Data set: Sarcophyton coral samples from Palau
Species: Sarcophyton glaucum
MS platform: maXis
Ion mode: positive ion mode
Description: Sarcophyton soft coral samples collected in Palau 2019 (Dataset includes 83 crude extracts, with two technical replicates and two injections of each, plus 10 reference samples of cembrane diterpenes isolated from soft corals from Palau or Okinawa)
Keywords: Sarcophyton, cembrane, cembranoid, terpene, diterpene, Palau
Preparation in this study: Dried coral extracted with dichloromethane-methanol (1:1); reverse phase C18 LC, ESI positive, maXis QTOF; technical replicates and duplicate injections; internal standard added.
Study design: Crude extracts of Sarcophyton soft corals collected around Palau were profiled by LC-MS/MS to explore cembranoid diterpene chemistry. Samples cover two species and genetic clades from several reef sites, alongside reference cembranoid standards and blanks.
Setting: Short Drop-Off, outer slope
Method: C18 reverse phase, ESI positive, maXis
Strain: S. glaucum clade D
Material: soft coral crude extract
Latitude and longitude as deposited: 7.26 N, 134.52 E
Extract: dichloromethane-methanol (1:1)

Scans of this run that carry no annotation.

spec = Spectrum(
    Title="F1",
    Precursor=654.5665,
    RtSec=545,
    mass_to_charge=[84.999, 144.079, 145.027, 301.169, 311.210, 339.183, 339.244, 341.201, 355.180, 385.193, 387.208, 555.403, 651.423, 651.475, 651.539, 652.479, 652.546, 654.567],
    RelativeIntensity=[0.18, 0.04, 0.04, 0.03, 0.06, 0.03, 0.09, 0.05, 0.06, 0.04, 0.05, 0.05, 0.03, 0.06, 0.09, 0.05, 0.04, 1.00]
)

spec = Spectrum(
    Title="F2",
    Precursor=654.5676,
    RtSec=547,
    mass_to_charge=[84.999, 99.017, 145.026, 311.208, 323.189, 339.148, 339.245, 341.201, 353.201, 355.215, 367.179, 385.192, 401.222, 593.428, 651.483, 651.534, 652.536, 654.567],
    RelativeIntensity=[0.18, 0.05, 0.05, 0.06, 0.06, 0.06, 0.09, 0.11, 0.04, 0.04, 0.05, 0.05, 0.04, 0.05, 0.09, 0.09, 0.05, 1.00]
)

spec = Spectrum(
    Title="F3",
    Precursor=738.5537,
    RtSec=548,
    mass_to_charge=[109.075, 243.196, 260.224, 261.228, 278.236, 280.252, 281.254, 376.314, 377.316, 394.324, 494.471, 510.465, 522.466, 523.467, 540.476, 541.478, 558.487, 559.489],
    RelativeIntensity=[0.10, 0.35, 1.00, 0.21, 0.27, 0.68, 0.12, 0.34, 0.10, 0.19, 0.11, 0.17, 0.28, 0.11, 0.35, 0.12, 0.42, 0.18]
)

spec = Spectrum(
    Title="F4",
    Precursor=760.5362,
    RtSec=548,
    mass_to_charge=[86.066, 135.094, 184.055, 185.061, 346.263, 347.267, 428.363, 507.165, 580.467, 598.478, 701.461, 757.509, 757.557, 758.526, 758.583, 760.537],
    RelativeIntensity=[0.01, 0.01, 0.21, 0.01, 0.02, 0.01, 0.01, 0.01, 0.01, 0.01, 0.01, 0.02, 0.02, 0.02, 0.01, 1.00]
)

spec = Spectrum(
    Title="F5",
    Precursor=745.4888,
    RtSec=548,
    mass_to_charge=[184.055, 185.061, 299.155, 309.231, 428.368, 469.278, 493.274, 494.278, 495.283, 500.482, 518.485, 687.481, 688.493, 742.500, 742.574, 743.538, 743.599, 745.488],
    RelativeIntensity=[0.34, 0.02, 0.01, 0.02, 0.03, 0.01, 0.22, 0.07, 0.02, 0.01, 0.03, 0.02, 0.01, 0.02, 0.01, 0.02, 0.01, 1.00]
)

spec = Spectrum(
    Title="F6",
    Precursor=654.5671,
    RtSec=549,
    mass_to_charge=[84.999, 99.016, 144.078, 145.028, 311.212, 339.244, 341.199, 353.164, 355.179, 367.182, 371.173, 401.222, 500.478, 518.488, 597.450, 651.539, 652.536, 654.568],
    RelativeIntensity=[0.22, 0.06, 0.07, 0.06, 0.08, 0.09, 0.11, 0.08, 0.08, 0.15, 0.06, 0.21, 0.09, 0.10, 0.06, 0.10, 0.06, 1.00]
)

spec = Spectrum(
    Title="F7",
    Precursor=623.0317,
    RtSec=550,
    mass_to_charge=[84.999, 165.144, 207.158, 262.239, 289.930, 331.942, 341.200, 351.952, 393.963, 413.972, 415.967, 455.984, 475.989, 477.987, 540.004, 541.008, 558.014, 623.033],
    RelativeIntensity=[0.05, 0.08, 0.08, 0.05, 0.07, 0.10, 0.14, 0.09, 0.20, 0.12, 0.11, 0.19, 0.22, 0.32, 0.91, 0.10, 0.31, 1.00]
)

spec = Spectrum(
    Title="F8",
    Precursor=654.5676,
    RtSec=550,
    mass_to_charge=[85.000, 145.027, 169.138, 311.212, 339.180, 339.245, 341.200, 355.179, 356.186, 367.180, 368.183, 401.224, 500.479, 518.492, 651.437, 651.535, 652.546, 654.567],
    RelativeIntensity=[0.21, 0.07, 0.05, 0.07, 0.04, 0.09, 0.05, 0.09, 0.06, 0.27, 0.05, 0.07, 0.10, 0.13, 0.05, 0.16, 0.07, 1.00]
)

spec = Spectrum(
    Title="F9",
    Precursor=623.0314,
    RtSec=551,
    mass_to_charge=[84.999, 165.144, 207.158, 325.204, 331.945, 353.163, 393.963, 413.972, 415.968, 455.983, 475.991, 477.987, 540.003, 541.007, 558.014, 565.383, 621.416, 623.032],
    RelativeIntensity=[0.06, 0.06, 0.06, 0.16, 0.09, 0.06, 0.18, 0.12, 0.10, 0.15, 0.12, 0.30, 0.77, 0.08, 0.24, 0.06, 0.08, 1.00]
)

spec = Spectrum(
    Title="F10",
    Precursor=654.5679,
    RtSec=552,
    mass_to_charge=[84.999, 95.059, 144.079, 145.026, 151.127, 262.240, 311.210, 339.241, 355.181, 367.179, 401.223, 500.481, 518.489, 651.452, 651.533, 652.467, 652.535, 654.568],
    RelativeIntensity=[0.17, 0.06, 0.07, 0.06, 0.06, 0.05, 0.09, 0.07, 0.16, 0.08, 0.07, 0.13, 0.18, 0.05, 0.15, 0.06, 0.08, 1.00]
)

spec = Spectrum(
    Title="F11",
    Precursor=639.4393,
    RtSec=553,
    mass_to_charge=[95.058, 109.076, 245.212, 262.240, 263.242, 280.252, 334.303, 353.200, 354.204, 500.480, 501.483, 518.490, 519.494, 625.504, 639.439],
    RelativeIntensity=[0.04, 0.04, 0.04, 0.62, 0.05, 0.23, 0.04, 0.44, 0.12, 1.00, 0.14, 0.88, 0.12, 0.04, 0.20]
)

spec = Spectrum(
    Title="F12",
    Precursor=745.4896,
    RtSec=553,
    mass_to_charge=[184.055, 185.059, 239.223, 313.265, 428.368, 429.373, 469.117, 489.242, 490.249, 497.308, 498.308, 499.316, 500.477, 742.510, 742.565, 743.504, 743.577, 745.489],
    RelativeIntensity=[0.27, 0.02, 0.01, 0.02, 0.02, 0.01, 0.01, 0.07, 0.01, 0.17, 0.04, 0.01, 0.01, 0.01, 0.01, 0.02, 0.02, 1.00]
)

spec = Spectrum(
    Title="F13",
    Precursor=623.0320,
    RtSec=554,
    mass_to_charge=[207.157, 289.932, 325.204, 331.944, 351.950, 393.964, 413.971, 415.966, 455.982, 457.982, 475.988, 477.986, 540.003, 541.008, 558.015, 620.455, 621.450, 623.032],
    RelativeIntensity=[0.06, 0.06, 0.15, 0.10, 0.05, 0.18, 0.11, 0.10, 0.16, 0.05, 0.15, 0.29, 0.77, 0.11, 0.23, 0.05, 0.05, 1.00]
)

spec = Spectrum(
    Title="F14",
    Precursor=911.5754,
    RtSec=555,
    mass_to_charge=[104.080, 313.265, 419.249, 515.257, 516.268, 518.344, 655.328, 656.333, 659.363, 660.366, 749.522, 750.515, 909.614, 911.576],
    RelativeIntensity=[0.01, 0.01, 0.01, 0.03, 0.01, 0.01, 0.02, 0.01, 0.05, 0.02, 0.01, 0.01, 0.01, 1.00]
)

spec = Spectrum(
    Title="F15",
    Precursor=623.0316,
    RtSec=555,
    mass_to_charge=[289.932, 290.914, 331.945, 351.954, 393.965, 413.971, 415.966, 455.983, 457.977, 475.990, 477.985, 478.991, 540.004, 541.009, 558.013, 579.400, 621.454, 623.032],
    RelativeIntensity=[0.06, 0.04, 0.11, 0.07, 0.19, 0.12, 0.11, 0.18, 0.05, 0.17, 0.32, 0.04, 0.90, 0.11, 0.28, 0.05, 0.05, 1.00]
)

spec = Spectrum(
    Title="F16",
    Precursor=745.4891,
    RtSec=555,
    mass_to_charge=[184.054, 185.057, 428.368, 497.302, 742.574, 743.493, 745.491],
    RelativeIntensity=[1.00, 0.07, 0.06, 0.04, 0.04, 0.12, 0.40]
)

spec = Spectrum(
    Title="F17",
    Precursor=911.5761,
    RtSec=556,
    mass_to_charge=[104.081, 184.054, 313.263, 419.246, 471.231, 497.305, 515.259, 516.263, 518.348, 527.301, 536.356, 655.333, 656.335, 659.361, 660.361, 749.522, 909.638, 911.576],
    RelativeIntensity=[0.02, 0.01, 0.01, 0.01, 0.01, 0.01, 0.03, 0.01, 0.03, 0.01, 0.01, 0.03, 0.01, 0.06, 0.02, 0.02, 0.01, 1.00]
)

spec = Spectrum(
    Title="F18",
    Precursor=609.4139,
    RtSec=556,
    mass_to_charge=[85.000, 95.058, 97.074, 121.077, 144.080, 177.144, 195.157, 239.222, 257.234, 297.194, 298.197, 323.191, 353.164, 355.180, 356.271, 357.193, 607.415, 609.413],
    RelativeIntensity=[0.27, 0.03, 0.04, 0.03, 0.05, 0.08, 0.12, 0.07, 0.07, 0.42, 0.04, 0.04, 0.12, 0.07, 0.04, 0.03, 0.07, 1.00]
)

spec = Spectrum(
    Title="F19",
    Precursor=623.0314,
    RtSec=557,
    mass_to_charge=[207.157, 289.931, 331.942, 351.951, 353.163, 371.208, 393.963, 413.970, 415.964, 455.983, 457.978, 475.990, 477.986, 540.004, 541.006, 558.014, 621.441, 623.031],
    RelativeIntensity=[0.05, 0.06, 0.07, 0.06, 0.05, 0.06, 0.17, 0.10, 0.13, 0.12, 0.05, 0.18, 0.32, 0.84, 0.09, 0.27, 0.05, 1.00]
)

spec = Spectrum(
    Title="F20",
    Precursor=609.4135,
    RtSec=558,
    mass_to_charge=[84.999, 109.075, 121.078, 144.080, 177.145, 195.157, 239.223, 257.234, 297.195, 298.197, 353.164, 354.169, 355.179, 356.272, 357.194, 606.404, 607.410, 609.414],
    RelativeIntensity=[0.50, 0.06, 0.04, 0.13, 0.19, 0.24, 0.09, 0.12, 0.65, 0.11, 0.21, 0.06, 0.14, 0.08, 0.09, 0.11, 0.16, 1.00]
)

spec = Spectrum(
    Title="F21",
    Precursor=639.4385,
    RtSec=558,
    mass_to_charge=[262.240, 280.251, 339.185, 353.200, 354.204, 500.480, 501.484, 518.491, 519.494, 639.439],
    RelativeIntensity=[0.28, 0.11, 0.04, 1.00, 0.25, 0.47, 0.06, 0.45, 0.06, 0.46]
)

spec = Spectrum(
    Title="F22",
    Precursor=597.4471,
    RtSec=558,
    mass_to_charge=[107.059, 147.095, 159.096, 173.113, 199.132, 308.198, 313.203, 325.203, 339.183, 340.187, 341.199, 342.205, 343.216, 537.390, 567.422, 594.418, 595.435, 597.446],
    RelativeIntensity=[0.07, 0.09, 0.08, 0.06, 0.05, 0.05, 0.05, 0.06, 0.65, 0.12, 0.77, 0.17, 0.25, 0.07, 0.07, 0.15, 1.00, 0.96]
)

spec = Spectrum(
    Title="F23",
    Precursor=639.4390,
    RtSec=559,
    mass_to_charge=[262.240, 280.251, 353.201, 354.204, 355.207, 500.480, 518.491, 639.439],
    RelativeIntensity=[0.14, 0.06, 1.00, 0.25, 0.03, 0.23, 0.21, 0.37]
)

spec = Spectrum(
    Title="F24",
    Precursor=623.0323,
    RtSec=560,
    mass_to_charge=[331.945, 341.201, 351.950, 367.182, 393.964, 413.971, 415.966, 455.983, 457.979, 475.990, 477.987, 478.977, 540.005, 541.009, 558.016, 621.416, 621.455, 623.032],
    RelativeIntensity=[0.07, 0.04, 0.05, 0.05, 0.18, 0.12, 0.08, 0.18, 0.05, 0.14, 0.26, 0.04, 0.79, 0.10, 0.24, 0.06, 0.06, 1.00]
)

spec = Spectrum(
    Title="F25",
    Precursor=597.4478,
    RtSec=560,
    mass_to_charge=[107.059, 215.125, 257.138, 308.201, 309.208, 339.184, 341.199, 342.203, 343.212, 368.224, 381.231, 509.359, 523.374, 537.392, 551.407, 594.421, 595.441, 597.448],
    RelativeIntensity=[0.03, 0.03, 0.07, 0.07, 0.04, 0.18, 0.46, 0.11, 0.15, 0.03, 0.06, 0.04, 0.06, 0.06, 0.07, 0.04, 0.50, 1.00]
)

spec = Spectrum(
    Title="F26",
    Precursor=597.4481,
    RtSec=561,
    mass_to_charge=[107.059, 215.126, 257.138, 308.201, 309.208, 339.184, 340.187, 341.200, 342.203, 343.213, 381.234, 495.342, 509.355, 510.361, 579.439, 594.426, 595.446, 597.448],
    RelativeIntensity=[0.02, 0.02, 0.02, 0.02, 0.01, 0.06, 0.01, 0.26, 0.05, 0.06, 0.01, 0.01, 0.02, 0.01, 0.01, 0.02, 0.28, 1.00]
)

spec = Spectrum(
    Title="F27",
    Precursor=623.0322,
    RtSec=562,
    mass_to_charge=[289.932, 331.945, 341.200, 351.951, 353.949, 357.194, 393.964, 413.972, 415.967, 455.984, 475.990, 477.987, 478.979, 540.005, 541.006, 558.014, 621.451, 623.031],
    RelativeIntensity=[0.05, 0.06, 0.09, 0.06, 0.04, 0.09, 0.17, 0.10, 0.11, 0.14, 0.19, 0.33, 0.05, 0.88, 0.08, 0.28, 0.05, 1.00]
)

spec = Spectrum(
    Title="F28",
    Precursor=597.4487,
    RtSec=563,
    mass_to_charge=[84.999, 121.079, 133.079, 161.074, 308.200, 313.188, 339.182, 340.188, 341.200, 342.204, 343.215, 381.234, 495.342, 496.349, 509.357, 594.426, 595.446, 597.449],
    RelativeIntensity=[0.01, 0.01, 0.01, 0.01, 0.01, 0.01, 0.04, 0.01, 0.17, 0.04, 0.03, 0.01, 0.03, 0.01, 0.01, 0.02, 0.25, 1.00]
)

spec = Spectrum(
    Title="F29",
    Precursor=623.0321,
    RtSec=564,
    mass_to_charge=[289.933, 331.945, 341.200, 351.950, 353.945, 393.962, 413.972, 415.966, 455.984, 457.980, 475.991, 477.986, 540.004, 541.008, 558.015, 620.447, 621.447, 623.031],
    RelativeIntensity=[0.04, 0.08, 0.05, 0.06, 0.04, 0.14, 0.12, 0.10, 0.18, 0.06, 0.17, 0.29, 0.74, 0.12, 0.26, 0.05, 0.07, 1.00]
)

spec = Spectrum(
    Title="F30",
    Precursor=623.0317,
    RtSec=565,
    mass_to_charge=[331.943, 341.200, 351.953, 353.945, 357.194, 393.965, 395.958, 413.971, 415.967, 455.983, 475.990, 477.987, 478.986, 540.004, 541.005, 558.015, 621.449, 623.032],
    RelativeIntensity=[0.09, 0.08, 0.06, 0.04, 0.04, 0.15, 0.04, 0.11, 0.10, 0.19, 0.15, 0.29, 0.04, 0.80, 0.09, 0.25, 0.07, 1.00]
)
